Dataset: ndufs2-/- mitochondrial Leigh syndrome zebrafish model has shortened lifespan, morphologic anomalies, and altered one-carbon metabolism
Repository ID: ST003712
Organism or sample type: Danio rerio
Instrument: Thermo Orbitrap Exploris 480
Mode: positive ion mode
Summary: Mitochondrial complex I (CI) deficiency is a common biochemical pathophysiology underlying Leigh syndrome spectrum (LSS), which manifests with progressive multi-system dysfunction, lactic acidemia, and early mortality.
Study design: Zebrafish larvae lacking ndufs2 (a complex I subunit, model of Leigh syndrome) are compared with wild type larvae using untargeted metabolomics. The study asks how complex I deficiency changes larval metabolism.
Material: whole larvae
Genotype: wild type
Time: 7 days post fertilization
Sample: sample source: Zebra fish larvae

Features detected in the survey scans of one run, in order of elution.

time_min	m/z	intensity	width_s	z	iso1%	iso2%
6.40	1112.281	1.7e5	13	-	-	-
6.40	236.088	1.6e5	19	-	-	-
6.40	165.114	1.6e5	52	-	-	-
6.40	281.079	1.6e5	20	-	-	-
6.40	233.071	1.3e5	23	-	-	-
6.42	280.078	1.3e6	19	1	12	18
6.42	893.218	1.1e6	16	1	48	-
6.42	877.244	1.1e6	14	1	45	-
6.42	284.099	7.3e5	11	-	-	-
6.42	455.097	5.2e5	19	1	45	47
6.42	909.193	5.2e5	13	1	48	21
6.42	170.165	4.4e5	62	-	-	-
6.42	221.067	4.0e5	19	-	-	-
6.42	257.136	3.6e5	19	-	-	-
6.42	666.169	3.2e5	16	-	-	-
6.42	677.166	3.1e5	10	-	-	-
6.42	418.138	2.9e5	16	-	-	-
6.42	676.153	2.6e5	11	-	-	-
6.42	260.024	2.2e5	23	-	-	-
6.42	471.071	2.2e5	17	-	-	-
6.42	899.238	2.1e5	17	-	-	-
6.42	111.055	1.9e5	19	-	-	-
6.42	786.697	1.8e5	11	-	-	-
6.42	82.052	1.8e5	14	-	-	-
6.42	776.701	1.6e5	11	-	-	-
6.42	564.626	1.3e5	16	-	-	-
6.45	696.150	1.0e6	20	-	-	-
6.45	160.097	4.2e5	13	-	-	-
6.45	95.060	3.9e5	13	-	-	-
6.45	690.131	3.6e5	13	1	30	-
6.45	915.212	3.3e5	11	-	-	-
6.45	614.217	3.2e5	11	-	-	-
6.45	322.055	3.1e5	11	-	-	-
6.45	226.776	3.1e5	17	-	-	-
6.45	177.132	3.1e5	10	-	-	-
6.45	433.124	2.7e5	13	-	-	-
6.45	192.123	2.5e5	11	-	-	-
6.45	559.647	2.5e5	14	-	-	-
6.45	693.141	2.0e5	16	-	-	-
6.45	713.127	1.3e5	20	-	-	-
6.45	803.173	1.3e5	16	-	-	-
6.45	81.044	1.1e5	16	-	-	-
6.45	808.586	9.1e4	29	-	-	-
6.47	455.106	9.6e5	19	-	-	-
6.47	220.072	8.8e5	7	-	-	-
6.47	274.000	7.4e5	23	-	-	-
6.47	493.062	6.0e5	21	-	-	-
6.47	150.066	4.8e5	17	-	-	-
6.47	567.635	3.2e5	20	-	-	-
6.47	154.098	3.1e5	11	-	-	-
6.47	234.077	3.1e5	64	-	-	-
6.47	93.045	2.8e5	8	-	-	-
6.47	684.204	2.6e5	19	-	-	-
6.47	681.179	2.4e5	23	-	-	-
6.47	226.777	2.2e5	14	-	-	-
6.47	134.071	2.1e5	26	-	-	-
6.47	395.168	1.9e5	11	-	-	-
6.47	669.179	1.9e5	13	-	-	-
6.47	789.621	1.4e5	16	-	-	-
6.47	453.140	1.3e5	23	-	-	-
6.47	357.250	1.0e5	23	-	-	-
6.47	187.108	9.3e4	27	-	-	-
6.49	83.060	3.5e5	17	-	-	-
6.49	220.066	2.3e5	20	-	-	-
6.49	469.114	1.9e5	11	-	-	-
6.49	157.074	1.9e5	16	-	-	-
6.49	586.619	1.8e5	16	-	-	-
6.49	153.090	1.7e5	7	-	-	-
6.49	471.080	1.7e5	14	-	-	-
6.49	143.082	1.6e5	7	-	-	-
6.49	268.133	1.3e5	26	-	-	-
6.49	758.223	1.1e5	17	-	-	-
6.49	257.138	1.1e5	16	-	-	-
6.52	697.153	2.9e5	17	-	-	-
6.52	330.087	2.9e5	16	-	-	-
6.52	87.044	1.5e5	4	-	-	-
6.52	578.631	1.3e5	10	-	-	-
6.52	444.294	1.3e5	14	-	-	-
6.54	288.204	3.1e5	10	-	-	-
6.54	783.878	2.1e5	14	2	74	-
6.54	409.176	1.9e5	17	-	-	-
6.54	388.136	1.9e5	13	-	-	-
6.54	359.241	1.9e5	17	-	-	-
6.54	798.542	1.8e5	23	-	-	-
6.54	361.245	1.7e5	20	-	-	-
6.54	732.554	1.6e5	9	-	-	-
6.54	157.097	1.1e5	13	-	-	-
6.54	274.274	1.1e5	10	-	-	-
6.54	267.138	8.2e4	7	-	-	-
6.56	194.118	5.8e5	34	-	-	-
6.56	144.102	3.3e5	14	-	-	-
6.56	201.160	2.7e5	7	-	-	-
6.56	413.142	1.6e5	7	-	-	-
6.59	116.107	8.1e5	6	-	-	-
6.59	115.123	2.7e5	6	-	-	-
6.59	614.333	1.9e5	13	-	-	-
6.59	178.061	1.6e5	24	-	-	-
6.59	359.230	1.4e5	6	-	-	-
6.59	357.214	1.2e5	17	-	-	-
6.59	772.275	1.2e5	23	-	-	-
6.59	217.155	1.0e5	9	-	-	-
6.59	98.097	9.3e4	7	-	-	-
6.61	171.113	6.8e5	10	-	-	-
6.61	184.145	3.5e5	6	-	-	-
6.61	185.129	3.0e5	7	-	-	-
6.61	152.107	2.0e5	6	-	-	-
6.61	238.075	2.0e5	11	-	-	-
6.61	97.040	1.8e5	50	-	-	-
6.61	295.123	1.6e5	9	-	-	-
6.61	158.129	1.5e5	11	-	-	-
6.61	100.076	1.3e5	14	-	-	-
6.61	204.136	1.1e5	9	-	-	-
6.61	184.181	1.1e5	16	-	-	-
6.61	126.055	7.4e4	24	-	-	-
6.61	164.092	7.4e4	11	-	-	-
6.64	146.081	1.4e6	6	1	9	-
6.64	132.102	1.2e6	11	1	9	-
6.64	632.339	8.6e5	21	2	57	-
6.64	260.197	5.3e5	16	-	-	-
6.64	158.154	3.8e5	9	-	-	-
6.64	265.178	2.0e5	9	-	-	-
6.64	318.034	1.5e5	10	-	-	-
6.64	199.192	1.5e5	13	-	-	-
6.64	315.984	9.0e4	7	-	-	-
6.66	302.060	4.1e5	13	1	13	-
6.66	713.871	2.2e5	19	2	86	-
6.66	331.235	1.7e5	26	-	-	-
6.66	318.038	1.1e5	11	-	-	-
6.66	160.108	1.1e5	9	-	-	-
6.66	207.124	1.0e5	23	-	-	-
6.66	418.267	1.0e5	20	-	-	-
6.66	765.382	9.9e4	13	-	-	-
6.66	212.126	7.9e4	9	-	-	-
6.66	705.888	7.6e4	14	-	-	-
6.66	300.010	7.0e4	11	-	-	-
6.68	120.066	8.1e5	11	-	-	-
6.68	593.330	1.8e5	10	-	-	-
6.68	111.092	1.7e5	14	-	-	-
6.68	384.064	1.0e5	17	-	-	-
6.68	148.133	7.2e4	9	-	-	-
6.68	279.160	6.8e4	34	-	-	-
6.71	124.024	4.0e5	17	1	16	16
6.71	189.087	3.0e5	9	-	-	-
6.71	211.069	1.5e5	11	-	-	-
6.71	206.078	1.5e5	21	-	-	-
6.71	465.199	1.4e5	9	-	-	-
6.71	130.050	1.2e5	17	-	-	-
6.71	182.078	1.1e5	17	-	-	-
6.71	230.187	8.2e4	9	-	-	-
6.73	140.002	1.1e6	26	1	8	-
6.73	161.137	9.3e5	4	-	-	-
6.73	184.095	8.8e5	4	1	12	-
6.73	144.928	2.0e5	29	-	-	-
6.73	160.902	1.6e5	27	-	-	-
6.73	222.005	1.4e5	14	-	-	-
6.73	102.091	1.4e5	14	-	-	-
6.73	143.036	1.4e5	21	-	-	-
6.73	128.954	1.2e5	24	-	-	-
6.73	199.002	1.2e5	21	-	-	-
6.73	222.055	9.8e4	9	-	-	-
6.73	202.073	9.2e4	20	-	-	-
6.73	225.072	8.4e4	16	-	-	-
6.73	98.975	7.8e4	27	-	-	-
6.73	705.387	6.9e4	9	-	-	-
6.75	142.035	6.5e5	24	-	-	-
6.75	200.069	6.4e5	10	-	-	-
6.75	178.134	6.0e5	17	1	16	-
6.75	323.218	4.4e5	7	-	-	-
6.75	247.004	2.5e5	16	-	-	-
6.75	161.092	2.1e5	10	-	-	-
6.75	239.103	1.5e5	6	-	-	-
6.75	262.978	1.5e5	20	-	-	-
6.75	244.103	1.3e5	7	-	-	-
6.75	233.150	1.1e5	9	-	-	-
6.75	262.982	1.1e5	17	-	-	-
6.75	204.087	1.1e5	21	-	-	-
6.75	559.346	1.1e5	10	-	-	-
6.75	313.144	9.1e4	23	-	-	-
6.78	165.055	9.0e5	6	1	17	81
6.78	201.072	6.4e5	24	1	9	-
6.78	134.081	5.6e5	10	-	-	-
6.78	184.063	5.5e5	23	-	-	-
6.78	103.039	2.3e5	11	-	-	-
6.78	189.124	1.8e5	14	-	-	-
6.78	180.979	1.5e5	14	-	-	-
6.78	321.239	1.5e5	6	-	-	-
6.78	206.028	1.4e5	19	-	-	-
6.78	835.605	1.1e5	17	-	-	-
6.78	734.376	9.4e4	10	-	-	-
6.78	120.966	9.1e4	17	-	-	-
6.78	416.262	9.0e4	37	-	-	-
6.78	184.057	8.6e4	14	-	-	-
6.78	113.071	7.5e4	37	-	-	-
6.80	163.110	7.4e5	14	-	-	-
6.80	199.039	5.8e5	17	-	-	-
6.80	307.223	3.1e5	7	-	-	-
6.80	168.100	1.6e5	9	-	-	-
6.80	164.093	1.6e5	7	-	-	-
6.80	184.046	1.5e5	19	-	-	-
6.80	673.817	1.2e5	14	-	-	-
6.80	119.049	1.2e5	10	-	-	-
6.80	614.862	1.1e5	9	-	-	-
6.80	191.103	9.6e4	9	-	-	-
6.80	91.054	8.2e4	13	-	-	-
6.80	278.952	7.9e4	16	-	-	-
6.83	165.055	1.4e6	9	1	11	54
6.83	87.044	9.0e5	11	-	-	-
6.83	158.013	4.9e5	23	-	-	-
6.83	226.046	2.3e5	9	-	-	-
6.83	261.145	1.9e5	10	-	-	-
6.83	139.050	1.5e5	13	-	-	-
6.83	123.044	1.5e5	11	-	-	-
6.83	161.130	1.3e5	11	-	-	-
6.83	295.129	1.3e5	10	-	-	-
6.83	375.236	1.2e5	29	-	-	-
6.83	675.368	1.1e5	11	-	-	-
6.83	368.057	8.7e4	7	-	-	-
6.83	257.125	8.0e4	7	-	-	-
6.83	140.038	8.0e4	7	-	-	-
6.83	264.072	7.7e4	7	-	-	-
6.83	305.099	7.2e4	7	-	-	-
6.83	200.023	6.8e4	20	-	-	-
6.85	116.071	8.5e5	26	-	-	-
6.85	136.076	4.4e5	10	-	-	-
6.85	162.118	2.2e5	11	-	-	-
6.85	224.088	1.9e5	21	-	-	-
6.85	242.019	1.1e5	10	-	-	-
6.85	203.070	1.0e5	16	-	-	-
6.85	101.060	1.0e5	10	-	-	-
6.85	869.474	1.0e5	12	-	-	-
6.85	184.074	7.3e4	24	-	-	-
6.87	184.073	1.2e5	17	-	-	-
6.87	472.219	8.9e4	7	-	-	-
6.87	294.182	8.8e4	9	-	-	-
6.87	184.108	6.6e4	10	-	-	-
6.90	134.081	5.8e5	14	-	-	-
6.90	190.119	5.1e5	13	-	-	-
6.90	157.061	3.5e5	9	-	-	-
6.90	206.103	2.2e5	9	-	-	-
6.90	160.132	2.1e5	4	-	-	-
6.90	164.093	1.8e5	10	-	-	-
6.90	201.053	1.0e5	6	-	-	-
6.90	80.948	7.3e4	29	-	-	-
6.92	161.092	2.0e5	10	-	-	-
6.92	861.929	2.0e5	13	2	80	-
6.92	173.092	1.6e5	29	-	-	-
6.92	214.083	1.6e5	13	-	-	-
6.95	177.087	1.5e5	9	-	-	-
6.95	770.903	1.4e5	20	2	76	-
6.95	435.209	8.2e4	7	-	-	-
6.95	227.114	7.9e4	7	-	-	-
6.95	672.334	7.5e4	16	-	-	-
6.97	192.123	1.3e6	7	1	10	-
6.97	104.107	1.1e6	6	-	-	-
6.97	238.058	8.0e5	10	-	-	-
6.97	578.803	1.3e5	13	-	-	-
6.97	333.203	1.0e5	7	-	-	-
6.97	96.922	8.8e4	29	-	-	-
6.99	190.144	7.8e5	14	-	-	-
6.99	224.042	2.9e5	10	-	-	-
6.99	260.040	2.9e5	10	-	-	-
6.99	127.050	2.8e5	10	-	-	-
6.99	276.014	2.4e5	10	-	-	-
6.99	214.065	1.7e5	14	-	-	-
6.99	180.069	1.4e5	10	-	-	-
6.99	238.063	1.1e5	7	-	-	-
6.99	260.045	9.5e4	9	-	-	-
6.99	246.109	8.1e4	7	-	-	-
6.99	676.836	7.1e4	13	2	91	-
6.99	768.426	7.0e4	10	-	-	-
6.99	297.996	6.7e4	9	-	-	-
7.02	236.078	4.5e5	4	-	-	-
7.02	290.088	3.0e5	9	-	-	-
7.02	362.107	1.7e5	7	-	-	-
7.02	308.098	1.6e5	9	-	-	-
7.02	178.108	1.5e5	10	-	-	-
7.04	274.188	2.4e5	14	-	-	-
7.04	488.729	1.9e5	10	2	56	-
7.04	347.230	1.8e5	27	-	-	-
7.04	153.090	1.6e5	22	-	-	-
7.04	334.094	1.6e5	7	-	-	-
7.04	207.098	1.2e5	7	-	-	-
7.04	117.114	1.0e5	24	-	-	-
7.04	367.095	1.0e5	10	-	-	-
7.04	340.125	9.4e4	7	-	-	-
7.04	816.412	9.4e4	9	-	-	-
7.04	330.130	8.9e4	9	-	-	-
7.04	545.305	8.8e4	10	-	-	-
7.04	691.850	8.2e4	13	-	-	-
7.07	175.108	4.7e5	12	-	-	-
7.07	312.112	2.1e5	9	-	-	-
7.07	147.077	1.7e5	10	-	-	-
7.07	195.123	1.6e5	23	-	-	-
7.07	294.101	1.2e5	6	-	-	-
7.07	174.092	7.5e4	29	-	-	-
7.07	194.103	7.0e4	13	-	-	-
7.09	163.116	1.0e6	7	-	-	-
7.09	357.214	6.2e5	13	1	21	-
7.09	374.241	2.1e5	34	-	-	-
7.09	389.204	1.6e5	12	-	-	-
7.09	311.122	1.5e5	10	-	-	-
7.09	247.129	9.5e4	17	-	-	-
7.09	218.114	9.2e4	10	-	-	-
7.09	327.096	8.2e4	10	-	-	-
7.11	176.165	8.7e5	34	-	-	-
7.11	176.140	8.4e5	27	-	-	-
7.11	547.286	4.5e5	13	2	46	-
7.11	288.167	3.6e5	12	-	-	-
7.11	148.097	3.0e5	14	-	-	-
7.11	254.082	7.7e4	9	-	-	-
7.14	289.135	3.1e5	11	-	-	-
7.14	336.080	1.9e5	11	-	-	-
7.14	261.145	1.6e5	14	-	-	-
7.14	737.865	1.6e5	14	2	91	-
7.14	486.796	1.5e5	14	2	40	-
7.14	213.124	1.4e5	12	-	-	-
7.14	151.097	1.4e5	39	-	-	-
7.14	145.097	1.3e5	22	-	-	-
7.14	166.054	1.1e5	9	-	-	-
7.14	551.122	1.1e5	9	-	-	-
7.14	1109.237	9.8e4	17	-	-	-
7.14	279.102	9.7e4	11	-	-	-
7.14	168.102	9.2e4	19	-	-	-
7.14	207.160	8.1e4	22	-	-	-
7.14	1154.065	8.1e4	13	-	-	-
7.14	300.202	7.2e4	22	-	-	-
7.14	488.283	7.1e4	10	-	-	-
7.16	298.053	1.3e6	14	1	11	-
7.16	314.027	1.2e6	14	1	12	8
7.16	176.128	9.9e5	10	1	11	-
7.16	665.010	5.7e5	16	3	117	-
7.16	291.144	5.0e5	11	1	17	-
7.16	208.083	4.0e5	10	-	-	-
7.16	567.108	3.3e5	9	-	-	-
7.16	529.140	3.2e5	7	-	-	-
7.16	289.134	3.2e5	10	-	-	-
7.16	277.068	2.4e5	11	-	-	-
7.16	343.137	2.3e5	7	-	-	-
7.16	289.144	2.2e5	10	-	-	-
7.16	634.341	2.0e5	10	-	-	-
7.16	357.152	1.9e5	7	-	-	-
7.16	218.068	1.8e5	10	-	-	-
7.16	204.123	1.7e5	20	-	-	-
7.16	479.765	1.6e5	11	3	56	-
7.16	113.035	1.5e5	9	-	-	-
7.16	573.116	1.5e5	11	-	-	-
7.16	289.132	1.5e5	10	-	-	-
7.16	243.109	1.4e5	9	-	-	-
7.16	804.203	1.2e5	6	-	-	-
7.16	277.142	1.2e5	9	-	-	-
7.16	487.159	1.1e5	10	-	-	-
7.16	389.240	1.1e5	7	-	-	-
7.16	804.216	1.0e5	7	-	-	-
7.16	306.160	8.7e4	10	-	-	-
7.16	352.057	8.6e4	9	-	-	-
7.16	396.019	8.5e4	10	-	-	-
7.16	375.224	8.1e4	7	-	-	-
7.16	1109.571	7.4e4	22	-	-	-
7.16	187.108	7.3e4	17	-	-	-
7.16	96.045	7.2e4	24	-	-	-
7.16	195.065	7.1e4	9	-	-	-
7.19	212.096	1.4e6	34	-	-	-
7.19	529.152	9.5e5	9	1	16	-
7.19	192.052	7.5e5	10	-	-	-
7.19	551.134	6.5e5	9	1	20	-
7.19	343.235	6.0e5	10	1	16	-
7.19	255.086	5.8e5	10	-	-	-
7.19	997.012	5.0e5	17	2	103	-
7.19	289.145	4.1e5	10	-	-	-
7.19	237.075	3.8e5	10	-	-	-
7.19	246.182	2.8e5	10	-	-	-
7.19	385.130	2.3e5	9	-	-	-
7.19	345.225	2.2e5	11	-	-	-
7.19	166.108	2.1e5	32	-	-	-
7.19	388.256	2.0e5	22	-	-	-
7.19	200.049	1.9e5	22	-	-	-
7.19	404.251	1.7e5	11	-	-	-
7.19	263.161	1.6e5	6	-	-	-
7.19	174.088	1.5e5	10	-	-	-
7.19	380.045	1.5e5	9	-	-	-
7.19	210.080	1.4e5	13	-	-	-
7.19	151.076	1.4e5	23	-	-	-
7.19	545.117	1.2e5	4	-	-	-
7.19	603.296	1.1e5	16	-	-	-
7.19	274.116	9.9e4	9	-	-	-
7.19	388.136	9.2e4	7	-	-	-
7.19	234.109	8.8e4	11	-	-	-
7.19	537.138	7.4e4	7	-	-	-
7.21	166.053	1.0e6	10	1	8	-
7.21	786.166	8.2e5	11	1	32	-
7.21	441.156	5.2e5	10	1	22	-
7.21	269.117	4.0e5	13	-	-	-
7.21	312.142	2.6e5	10	-	-	-
7.21	293.042	2.1e5	10	-	-	-
7.21	281.125	1.8e5	10	-	-	-
7.21	263.062	1.7e5	9	-	-	-
7.21	244.075	1.5e5	9	-	-	-
7.21	230.103	1.5e5	9	-	-	-
7.21	246.098	8.2e4	6	-	-	-
7.21	531.289	7.9e4	9	-	-	-
